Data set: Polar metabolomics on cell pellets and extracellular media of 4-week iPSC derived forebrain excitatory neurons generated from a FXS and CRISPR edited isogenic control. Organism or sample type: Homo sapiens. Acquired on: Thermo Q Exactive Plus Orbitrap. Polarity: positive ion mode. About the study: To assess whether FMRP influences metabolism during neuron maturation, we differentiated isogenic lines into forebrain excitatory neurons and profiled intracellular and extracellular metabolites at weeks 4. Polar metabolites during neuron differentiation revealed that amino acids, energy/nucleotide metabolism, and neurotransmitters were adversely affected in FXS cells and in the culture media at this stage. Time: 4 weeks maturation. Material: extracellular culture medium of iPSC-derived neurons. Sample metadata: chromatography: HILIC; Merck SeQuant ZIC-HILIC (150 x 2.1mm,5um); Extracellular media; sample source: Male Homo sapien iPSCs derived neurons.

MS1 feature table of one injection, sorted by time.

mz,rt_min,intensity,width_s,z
179.093,8.53,8.1e4,34,-
184.133,8.53,5.6e4,17,-
226.050,8.53,5.5e4,23,-
312.048,8.53,5.1e4,10,-
110.083,8.53,5.1e4,16,-
110.064,8.53,4.9e4,19,-
516.072,8.53,4.8e4,10,-
188.092,8.53,4.2e4,11,-
566.098,8.53,3.7e4,17,-
148.061,8.55,2.7e5,10,-
135.067,8.55,2.2e5,10,-
110.068,8.55,2.0e5,22,-
382.068,8.55,1.8e5,14,-
88.058,8.55,1.6e5,10,-
338.104,8.55,1.5e5,11,-
244.078,8.55,1.2e5,13,-
360.086,8.55,1.1e5,10,-
361.101,8.55,1.0e5,16,-
249.039,8.55,1.0e5,11,-
203.052,8.55,8.5e4,9,-
207.107,8.55,8.3e4,29,-
110.079,8.55,8.2e4,20,-
169.046,8.55,8.1e4,19,-
121.069,8.55,7.1e4,16,-
170.096,8.55,7.1e4,22,-
171.145,8.55,7.0e4,10,-
176.093,8.55,6.4e4,13,-
287.028,8.55,6.1e4,9,-
260.055,8.55,6.1e4,10,-
231.134,8.55,4.6e4,9,-
153.077,8.58,6.7e5,11,-
100.051,8.58,4.3e5,14,-
72.056,8.58,2.1e5,10,-
271.021,8.58,2.0e5,14,-
582.273,8.58,1.9e5,69,-
290.066,8.58,1.7e5,14,-
252.048,8.58,1.4e5,19,-
162.025,8.58,1.3e5,11,-
214.067,8.58,1.1e5,13,-
117.066,8.58,1.0e5,43,-
380.095,8.58,1.0e5,14,-
73.040,8.58,9.7e4,11,-
271.143,8.58,9.7e4,29,-
127.123,8.58,7.8e4,53,-
455.185,8.58,6.1e4,19,-
165.103,8.58,5.4e4,13,-
249.144,8.58,5.4e4,7,-
234.185,8.58,5.2e4,19,-
194.045,8.58,4.7e4,19,-
154.061,8.58,4.5e4,10,-
136.062,8.60,5.3e5,17,-
216.063,8.60,4.0e5,11,-
238.045,8.60,3.3e5,10,-
367.164,8.60,3.1e5,19,-
339.170,8.60,2.4e5,11,-
358.113,8.60,1.8e5,11,-
171.088,8.60,1.5e5,13,-
260.027,8.60,1.4e5,10,-
122.033,8.60,1.2e5,11,-
255.018,8.60,7.4e4,32,-
213.094,8.60,6.0e4,46,-
118.058,8.62,4.1e5,10,-
333.080,8.62,1.9e5,11,-
249.108,8.62,9.8e4,10,-
311.085,8.62,8.5e4,7,-
185.071,8.62,8.2e4,12,-
133.080,8.62,6.4e4,50,-
326.280,8.62,5.4e4,72,-
262.051,8.65,3.8e5,14,-
220.019,8.65,2.0e5,11,-
284.033,8.65,1.8e5,14,-
301.127,8.65,7.9e4,7,-
125.000,8.65,7.7e4,9,-
156.098,8.65,7.1e4,23,-
708.511,8.65,7.0e4,141,-
197.129,8.65,5.8e4,25,-
186.149,8.65,5.3e4,53,-
237.164,8.65,4.9e4,14,-
185.165,8.65,4.8e4,7,-
185.128,8.65,4.6e4,16,-
164.070,8.65,4.1e4,20,-
112.112,8.67,2.5e5,62,-
222.029,8.67,1.5e5,16,-
367.139,8.67,1.4e5,9,-
148.133,8.67,1.3e5,10,-
355.062,8.67,1.1e5,9,-
98.985,8.67,6.5e4,26,-
202.108,8.67,5.6e4,63,-
309.227,8.67,5.5e4,29,-
140.011,8.67,4.8e4,7,-
173.092,8.67,4.5e4,32,-
198.085,8.70,3.6e5,13,-
270.148,8.70,6.6e4,12,-
305.071,8.70,6.2e4,9,-
389.121,8.70,6.2e4,7,-
176.103,8.72,4.0e5,12,-
159.076,8.72,3.9e5,12,-
162.076,8.72,3.8e5,12,-
285.119,8.72,8.4e4,7,-
249.054,8.72,8.3e4,9,-
